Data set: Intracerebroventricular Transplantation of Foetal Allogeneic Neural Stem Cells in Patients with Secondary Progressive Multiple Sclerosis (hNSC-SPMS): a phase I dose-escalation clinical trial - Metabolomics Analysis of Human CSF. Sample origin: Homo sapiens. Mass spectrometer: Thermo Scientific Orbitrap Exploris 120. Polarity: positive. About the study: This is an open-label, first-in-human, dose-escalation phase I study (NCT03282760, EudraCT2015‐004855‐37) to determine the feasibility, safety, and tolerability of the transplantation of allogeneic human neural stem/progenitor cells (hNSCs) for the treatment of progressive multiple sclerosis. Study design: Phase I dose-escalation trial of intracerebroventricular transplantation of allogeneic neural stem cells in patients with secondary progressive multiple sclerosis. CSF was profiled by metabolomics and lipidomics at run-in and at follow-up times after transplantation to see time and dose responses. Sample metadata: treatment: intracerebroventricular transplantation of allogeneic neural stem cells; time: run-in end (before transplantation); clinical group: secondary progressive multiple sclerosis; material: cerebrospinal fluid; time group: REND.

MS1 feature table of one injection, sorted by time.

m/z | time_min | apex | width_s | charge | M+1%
503.108 | 4.13 | 4.7e4 | 4 | - | -
156.991 | 4.14 | 4.7e5 | 1 | - | -
299.913 | 4.14 | 1.4e5 | 17 | - | -
119.090 | 4.14 | 7.3e4 | 9 | - | -
123.055 | 4.14 | 5.1e4 | 2 | - | -
119.029 | 4.14 | 1.9e5 | 1 | - | -
89.011 | 4.14 | 1.2e5 | 5 | - | -
155.987 | 4.14 | 7.8e4 | 1 | - | -
300.556 | 4.14 | 5.4e4 | 3 | - | -
172.990 | 4.14 | 5.1e4 | 7 | - | -
242.982 | 4.15 | 1.6e5 | 17 | - | -
259.154 | 4.15 | 1.1e5 | 11 | - | -
168.484 | 4.15 | 9.0e4 | 2 | - | -
235.960 | 4.15 | 7.6e4 | 3 | - | -
78.500 | 4.15 | 7.3e4 | 2 | - | -
170.488 | 4.15 | 6.9e4 | 4 | - | -
159.113 | 4.15 | 6.0e4 | 2 | - | -
69.994 | 4.15 | 5.0e4 | 5 | - | -
132.978 | 4.15 | 6.7e4 | 8 | - | -
247.468 | 4.15 | 6.1e4 | 4 | - | -
288.893 | 4.15 | 4.9e4 | 3 | - | -
98.014 | 4.15 | 3.7e5 | 3 | - | -
132.066 | 4.15 | 6.1e4 | 5 | - | -
186.076 | 4.15 | 5.5e4 | 6 | - | -
481.158 | 4.15 | 5.1e4 | 5 | - | -
130.967 | 4.16 | 5.3e5 | 28 | - | -
304.892 | 4.16 | 2.5e5 | 24 | - | -
261.465 | 4.16 | 5.9e4 | 2 | - | -
217.998 | 4.16 | 5.4e4 | 12 | - | -
127.075 | 4.16 | 5.4e4 | 3 | - | -
176.972 | 4.16 | 6.4e5 | 4 | - | -
173.989 | 4.16 | 1.1e5 | 12 | - | -
101.012 | 4.16 | 8.9e4 | 5 | - | -
155.987 | 4.16 | 7.4e4 | 2 | - | -
447.100 | 4.16 | 5.0e4 | 6 | - | -
128.951 | 4.17 | 1.5e5 | 22 | - | -
114.017 | 4.17 | 1.1e5 | 2 | - | -
101.011 | 4.17 | 9.5e4 | 8 | - | -
103.009 | 4.17 | 6.5e4 | 7 | - | -
94.547 | 4.17 | 5.0e4 | 3 | - | -
